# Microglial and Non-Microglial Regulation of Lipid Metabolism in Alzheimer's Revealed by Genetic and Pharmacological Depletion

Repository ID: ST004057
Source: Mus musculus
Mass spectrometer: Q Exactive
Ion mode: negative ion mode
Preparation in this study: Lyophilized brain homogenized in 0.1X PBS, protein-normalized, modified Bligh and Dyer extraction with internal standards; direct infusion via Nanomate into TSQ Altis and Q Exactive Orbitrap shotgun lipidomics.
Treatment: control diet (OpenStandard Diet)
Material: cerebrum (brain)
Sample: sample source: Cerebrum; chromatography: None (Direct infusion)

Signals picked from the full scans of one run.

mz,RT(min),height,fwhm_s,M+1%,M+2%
786.928,1.75,3.1e4,11,-,-
587.969,1.75,3.0e4,3,-,-
611.906,1.75,2.2e4,5,-,-
620.417,1.75,1.7e4,5,-,-
818.433,1.76,4.4e4,12,-,-
966.915,1.77,6.0e4,11,-,-
592.450,1.77,5.2e4,15,-,-
792.436,1.77,4.5e4,4,-,-
895.893,1.77,2.8e4,8,-,-
559.951,1.78,1.2e6,24,-,-
642.943,1.78,1.1e6,23,-,-
858.924,1.78,5.2e5,21,-,-
625.941,1.78,5.1e5,23,-,-
676.945,1.78,3.1e5,22,-,-
560.452,1.78,3.0e5,24,-,-
909.423,1.78,1.9e5,14,-,-
634.946,1.78,1.8e5,23,-,-
574.955,1.78,1.7e5,24,-,-
626.443,1.78,1.3e5,26,-,-
700.937,1.78,1.3e5,15,-,-
658.937,1.78,1.0e5,15,-,-
645.910,1.78,9.3e4,15,-,-
883.923,1.78,9.0e4,14,-,-
601.950,1.78,7.8e4,17,-,-
833.926,1.78,7.3e4,15,-,-
692.444,1.78,6.7e4,19,-,-
875.429,1.78,6.5e4,13,-,-
745.903,1.78,6.2e4,14,-,-
944.883,1.78,5.9e4,16,-,-
777.901,1.78,5.5e4,15,-,-
825.434,1.78,5.4e4,16,-,-
893.929,1.78,5.1e4,13,-,-
916.918,1.78,4.5e4,20,-,-
962.386,1.78,3.6e4,13,-,-
659.439,1.78,3.5e4,4,-,-
988.928,1.78,3.4e4,13,-,-
570.950,1.78,3.1e4,20,-,-
868.430,1.78,3.1e4,16,-,-
554.968,1.78,3.1e4,4,-,-
605.954,1.78,3.0e4,4,-,-
656.957,1.78,2.8e4,16,-,-
822.943,1.78,2.6e4,5,-,-
654.962,1.78,2.4e4,19,-,-
772.946,1.78,2.3e4,4,-,-
629.411,1.78,2.1e4,5,-,-
577.954,1.83,2.1e4,4,-,-
739.001,1.84,4.7e4,7,-,-
978.886,1.84,3.6e4,6,-,-
773.491,1.84,3.5e4,6,-,-
569.242,1.84,3.2e4,19,-,-
555.227,1.84,2.9e4,34,-,-
581.206,1.84,2.3e4,19,-,-
571.222,1.84,2.3e4,14,-,-
864.567,1.84,2.0e4,17,-,-
739.506,1.84,2.0e4,9,-,-
741.940,1.85,1.9e5,23,-,-
576.446,1.85,9.6e4,5,-,-
993.422,1.85,9.2e4,4,-,-
842.429,1.85,7.5e4,2,-,-
844.890,1.85,6.9e4,6,-,-
660.949,1.85,5.8e4,10,-,-
925.425,1.85,5.7e4,6,-,-
651.442,1.85,4.3e4,3,-,-
727.001,1.85,4.1e4,5,-,-
760.985,1.85,4.0e4,9,-,-
908.425,1.85,3.6e4,7,-,-
653.961,1.85,3.5e4,17,-,-
583.222,1.85,3.5e4,8,-,-
553.211,1.85,3.2e4,16,-,-
962.970,1.85,3.0e4,17,-,-
996.972,1.85,2.8e4,19,-,-
785.550,1.85,2.8e4,14,-,-
736.483,1.85,2.8e4,13,-,-
860.590,1.85,2.7e4,2,-,-
599.253,1.85,2.6e4,8,-,-
557.242,1.85,2.6e4,16,-,-
602.970,1.85,2.6e4,10,-,-
567.227,1.85,2.5e4,18,-,-
762.399,1.85,2.5e4,5,-,-
846.527,1.85,2.5e4,3,-,-
627.248,1.85,2.5e4,8,-,-
738.958,1.85,2.4e4,24,-,-
627.911,1.85,2.4e4,12,-,-
807.532,1.85,2.3e4,6,-,-
603.321,1.85,2.2e4,9,-,-
877.432,1.86,1.8e4,7,-,-
597.237,1.87,2.5e4,13,-,-
573.310,1.87,4.5e4,26,-,-
895.893,1.87,2.0e4,5,-,-
569.206,1.87,1.9e4,9,-,-
694.954,1.88,2.8e4,6,-,-
912.390,1.88,2.7e4,13,-,-
822.526,1.88,2.7e4,4,-,-
727.373,1.88,2.4e4,16,-,-
634.958,1.88,1.9e4,7,-,-
672.879,1.88,1.8e4,9,-,-
788.973,1.89,4.3e4,10,-,-
602.317,1.89,3.2e4,32,-,-
894.941,1.89,2.8e4,19,-,-
586.972,1.89,2.8e4,10,-,-
725.490,1.89,2.7e4,5,-,-
736.438,1.89,2.3e4,17,-,-
953.941,1.89,2.3e4,10,-,-
774.526,1.89,2.2e4,9,-,-
772.483,1.89,2.0e4,7,133,-
688.480,1.89,2.0e4,11,-,-
719.467,1.89,1.9e4,6,-,-
760.901,1.89,1.7e4,3,-,-
853.844,1.89,1.7e4,4,-,-
807.498,1.90,1.7e4,10,-,-
770.934,1.93,2.1e4,9,-,-
728.009,1.94,3.0e4,18,-,-
600.974,1.94,2.4e4,6,-,-
579.276,1.95,6.1e4,6,-,-
598.430,1.95,5.2e4,17,-,-
595.221,1.95,2.2e4,6,-,-
595.272,1.95,2.0e4,5,-,-
556.947,1.95,1.9e4,8,-,-
646.953,1.95,1.7e4,6,-,-
585.237,1.96,2.9e4,18,-,-
670.941,1.96,2.3e4,7,-,-
620.417,1.96,2.2e4,4,-,-
567.190,1.96,1.9e4,7,-,-
702.962,1.96,1.7e4,3,-,-
784.432,1.96,1.5e4,4,-,-
606.944,1.96,1.5e4,3,-,-
840.563,1.97,1.9e4,13,-,-
796.511,1.97,1.8e4,4,-,-
773.491,1.99,2.1e4,10,-,-
744.951,1.99,1.6e4,4,-,-
822.525,2.00,2.4e4,12,-,-
735.476,2.00,1.9e4,10,-,-
747.977,2.00,1.8e4,4,-,-
587.969,2.00,1.8e4,4,-,-
943.926,2.00,1.8e4,10,-,-
744.904,2.00,1.8e4,5,-,-
809.515,2.00,1.6e4,6,-,-
621.287,2.00,5.1e4,17,-,-
586.958,2.00,2.5e4,15,-,-
583.952,2.00,2.3e4,5,-,-
613.268,2.00,2.0e4,7,-,-
679.406,2.00,1.8e4,4,-,-
772.946,2.00,1.8e4,5,-,-
639.298,2.00,1.7e4,3,-,-
571.258,2.00,1.5e4,4,-,-
606.887,2.01,1.5e4,6,-,-
753.954,2.05,1.4e4,3,-,-
722.512,2.06,1.6e4,7,-,-
937.939,2.07,1.5e4,10,-,-
896.979,2.08,2.1e4,18,-,-
772.985,2.08,1.8e4,8,-,-
603.321,2.08,1.6e4,7,-,-
646.953,2.08,1.6e4,6,-,-
554.969,2.08,1.5e4,7,-,-
710.371,2.08,1.4e4,9,-,-
578.273,2.09,1.7e5,6,-,-
597.427,2.09,1.4e5,13,-,-
577.261,2.09,5.8e4,18,-,-
973.780,2.09,5.1e4,8,74,52
599.423,2.09,4.3e4,12,-,-
724.430,2.09,3.0e4,12,-,-
665.314,2.09,2.5e4,13,-,-
576.456,2.09,2.4e4,4,-,-
770.525,2.09,2.2e4,12,-,-
802.956,2.09,2.1e4,39,-,-
721.500,2.09,2.1e4,6,-,-
726.499,2.09,2.0e4,13,95,-
845.897,2.09,1.8e4,5,-,-
920.942,2.09,1.7e4,7,-,-
784.432,2.09,1.5e4,5,-,-
655.950,2.09,1.4e4,5,-,-
608.283,2.10,6.1e4,6,-,-
768.528,2.10,5.8e4,9,-,-
844.640,2.10,2.1e4,12,-,-
593.234,2.10,1.7e4,6,-,-
579.258,2.10,1.7e4,4,-,-
723.454,2.10,1.7e4,4,-,-
901.425,2.10,1.6e4,6,-,-
820.947,2.10,1.5e4,8,-,-
704.959,2.10,1.4e4,9,-,-
886.939,2.10,1.4e4,5,-,-
602.969,2.11,1.6e4,7,-,-
890.950,2.11,1.5e4,3,-,-
834.429,2.11,1.3e4,5,-,-
791.935,2.15,5.3e4,4,-,-
747.476,2.15,2.1e4,4,-,-
798.534,2.15,1.5e4,2,-,-
718.440,2.16,1.8e4,20,-,-
620.960,2.16,1.5e4,16,-,-
790.956,2.16,1.3e4,8,-,-
768.437,2.17,2.2e4,5,-,-
670.941,2.17,1.3e4,7,-,-
822.525,2.18,2.4e4,17,-,-
760.985,2.18,2.0e4,16,-,-
595.271,2.18,1.8e4,44,-,-
753.954,2.18,1.7e4,11,-,-
659.440,2.18,1.2e4,3,-,-
650.401,2.18,1.2e4,4,-,-
968.941,2.19,4.6e4,39,-,-
904.615,2.19,4.2e4,9,-,-
902.951,2.19,1.8e4,32,-,-
986.932,2.19,1.6e4,9,-,-
807.498,2.19,1.3e4,3,-,-
746.485,2.20,1.8e4,33,-,-
886.920,2.20,1.8e4,6,-,-
723.454,2.20,1.7e4,6,-,-
836.576,2.20,1.7e4,9,-,-
583.222,2.20,1.5e4,8,-,-
973.834,2.20,1.5e4,5,-,-
940.946,2.20,1.5e4,9,-,-
862.393,2.20,1.3e4,9,-,-
581.206,2.20,1.3e4,4,-,-
888.620,2.21,2.3e5,9,-,-
791.936,2.21,5.8e4,11,-,-
890.636,2.21,5.4e4,9,-,-
865.499,2.21,4.5e4,9,50,-
909.547,2.21,4.4e4,7,-,-
850.521,2.21,3.0e4,35,59,-
806.544,2.21,2.3e4,7,-,-
721.500,2.21,2.2e4,7,-,-
736.438,2.21,2.2e4,9,-,-
892.530,2.21,2.2e4,27,81,-
586.495,2.21,2.1e4,8,-,-
792.543,2.21,2.0e4,8,-,-
644.958,2.21,2.0e4,12,-,-
774.525,2.21,2.0e4,6,-,-
709.340,2.21,1.9e4,14,-,-
796.510,2.21,1.9e4,29,-,-
852.573,2.21,1.7e4,7,-,-
942.805,2.21,1.7e4,4,-,-
744.553,2.21,1.6e4,5,-,-
777.902,2.21,1.6e4,10,-,-
570.963,2.21,1.5e4,5,-,-
812.578,2.21,1.4e4,6,-,-
779.515,2.21,1.4e5,32,-,-
735.977,2.21,1.9e4,9,-,-
552.973,2.21,1.8e4,7,-,-
720.954,2.21,1.5e4,6,-,-
809.515,2.21,1.4e4,12,-,-
604.965,2.21,1.4e4,14,-,-
807.534,2.21,1.3e4,8,-,-
695.907,2.22,2.4e4,18,-,-
748.482,2.22,2.4e4,6,-,-
639.297,2.22,2.0e4,10,-,-
674.947,2.22,1.9e4,5,-,-
727.373,2.22,1.8e4,45,-,-
702.962,2.22,1.6e4,14,-,-
801.433,2.22,1.4e4,5,-,-
818.951,2.22,1.4e4,8,-,-
954.839,2.22,1.4e4,6,-,-
737.491,2.23,2.4e4,32,-,-
921.927,2.23,1.8e4,6,-,-
918.945,2.23,1.6e4,5,-,-
846.526,2.24,1.9e4,21,-,-
773.491,2.24,1.9e4,9,-,-
598.495,2.24,1.7e4,11,-,-
710.371,2.24,1.7e4,6,-,-
988.927,2.24,1.6e4,10,-,-
840.563,2.24,1.4e4,36,-,-
650.401,2.24,1.2e4,4,-,-
760.485,2.25,1.5e4,9,-,-
860.894,2.25,1.5e4,5,-,-
776.556,2.27,1.2e4,5,-,-
718.464,2.28,3.6e4,15,-,-
628.369,2.28,2.9e4,10,-,-
860.589,2.31,2.2e4,36,-,-
751.545,2.31,1.9e4,6,-,-
852.572,2.31,1.5e4,12,-,-
727.002,2.31,1.4e4,5,-,-
611.253,2.31,1.2e4,5,-,-
583.428,2.32,2.7e4,25,-,-
808.511,2.32,2.2e4,23,-,-
625.318,2.32,1.7e4,26,-,-
844.890,2.32,1.6e4,6,-,-
568.449,2.32,1.5e4,6,-,-
679.357,2.32,1.4e4,5,-,-
862.651,2.32,1.4e4,6,-,-
581.964,2.32,1.3e4,3,-,-
727.905,2.32,1.2e4,5,-,-
796.985,2.33,1.4e4,17,-,-
600.427,2.34,1.9e4,41,-,-
603.321,2.34,1.7e4,32,-,-
699.494,2.34,1.7e4,10,-,-
773.993,2.34,1.6e4,20,-,-
966.915,2.34,1.2e4,5,-,-
817.533,2.34,1.2e4,4,-,-
571.222,2.34,1.4e4,6,-,-
575.281,2.34,1.4e4,12,-,-
723.261,2.34,1.3e4,14,-,-
738.944,2.34,1.3e4,7,-,-
835.623,2.36,1.2e4,8,-,-
694.356,2.36,1.1e4,8,-,-
814.558,2.37,1.8e4,27,-,-
553.211,2.37,1.3e4,6,-,-
560.956,2.38,1.4e4,8,-,-
792.952,2.40,1.2e4,7,-,-
768.437,2.40,1.2e4,12,-,-
774.960,2.40,1.2e4,5,-,-
552.973,2.40,1.1e4,3,-,-
794.894,2.40,1.1e4,5,-,-
581.292,2.41,3.1e4,46,-,-
790.550,2.41,1.9e4,13,-,-
910.429,2.41,1.8e4,10,-,-
622.290,2.41,1.6e4,29,-,-
650.401,2.41,1.4e4,25,-,-
635.447,2.41,1.2e4,5,-,-
702.963,2.41,1.2e4,4,-,-
961.935,2.41,1.2e4,4,-,-
725.490,2.42,1.5e4,18,82,-
944.883,2.43,1.6e4,8,-,-
784.985,2.43,1.5e4,4,-,-
568.449,2.43,1.4e4,9,-,-
852.952,2.43,1.2e4,8,-,-
567.227,2.43,1.1e4,5,-,-
988.927,2.43,1.1e4,10,-,-
620.417,2.44,1.9e4,21,-,-
642.447,2.44,1.7e4,6,-,-
920.942,2.44,1.4e4,13,-,-
966.915,2.44,1.3e4,4,-,-
925.422,2.45,1.4e4,4,-,-
790.956,2.46,1.3e4,5,-,-
686.855,2.46,1.2e4,10,-,-
792.437,2.47,1.5e4,14,-,-
812.578,2.47,1.3e4,7,-,-
581.964,2.47,1.2e4,3,-,-
840.952,2.48,1.4e4,32,-,-
747.476,2.48,1.2e4,4,-,-
598.430,2.49,5.4e4,34,-,-
851.524,2.49,1.9e4,12,-,-
735.476,2.49,1.5e4,14,-,-
809.515,2.49,1.4e4,29,-,-
835.623,2.49,1.2e4,4,-,-
720.953,2.50,1.5e4,5,-,-
918.945,2.52,1.6e4,28,-,-
760.984,2.53,1.2e4,7,-,-
791.936,2.54,3.1e4,7,-,-
772.483,2.54,1.2e4,9,106,-
773.992,2.54,1.2e4,5,-,-
575.281,2.55,1.3e4,43,-,-
747.977,2.57,1.2e4,6,-,-
581.432,2.58,7.4e4,34,41,-
791.937,2.58,3.2e4,5,-,-
665.313,2.58,2.7e4,62,-,-
756.380,2.58,2.2e4,22,-,-
863.608,2.58,1.5e4,26,-,-
917.925,2.58,1.4e4,9,-,-
864.566,2.58,1.3e4,15,-,-
560.958,2.58,1.3e4,4,-,-
818.530,2.58,1.2e4,3,-,-
753.365,2.58,1.2e4,5,-,-
660.551,2.59,1.4e4,18,-,-
653.961,2.59,1.4e4,3,-,-
784.934,2.60,1.2e4,8,-,-
778.572,2.61,1.6e4,5,-,-
726.499,2.61,1.6e4,41,-,-
719.467,2.61,1.5e4,20,-,-
659.447,2.61,1.5e4,6,-,-
783.929,2.61,1.2e4,9,-,-
634.334,2.62,1.6e4,16,63,-
820.947,2.62,1.5e4,4,-,-
950.919,2.66,1.4e4,5,-,-
846.526,2.66,1.4e4,8,-,-
850.547,2.66,1.3e4,12,-,-
851.525,2.66,1.3e4,16,-,-
828.896,2.66,1.3e4,8,-,-
788.521,2.66,1.3e4,3,-,-
772.984,2.66,1.3e4,8,-,-
852.572,2.66,1.2e4,12,-,-
988.927,2.66,1.2e4,7,-,-
773.993,2.69,1.5e4,8,-,-
735.476,2.69,1.5e4,9,-,-
760.485,2.69,1.3e4,18,-,-
872.838,2.69,1.3e4,54,-,-
792.951,2.69,1.2e4,27,-,-
880.510,2.69,1.1e4,6,-,-
791.938,2.69,2.2e4,4,-,-
579.258,2.69,1.8e4,38,-,-
796.985,2.69,1.5e4,62,-,-
890.949,2.69,1.2e4,16,-,-
623.284,2.69,1.2e4,10,-,-
820.560,2.70,1.5e4,12,-,-
780.528,2.70,1.4e4,35,-,-
635.339,2.70,1.3e4,20,-,-
602.507,2.70,1.2e4,29,-,-
773.491,2.72,1.5e4,39,-,-
933.920,2.72,1.3e4,6,-,-
584.962,2.72,1.2e4,7,-,-
736.483,2.73,2.0e4,7,-,-
708.945,2.73,2.0e4,6,-,-
725.489,2.73,1.7e4,5,101,-
727.001,2.73,1.4e4,8,-,-
747.477,2.73,1.4e4,9,-,-
811.895,2.73,1.4e4,8,-,-
645.910,2.73,1.3e4,13,-,-
551.246,2.73,1.2e4,5,-,-
867.929,2.73,1.2e4,13,-,-
713.491,2.73,1.2e4,5,-,-
817.577,2.75,1.6e4,8,-,-
862.977,2.75,1.1e4,13,-,-
983.916,2.78,1.4e4,3,-,-
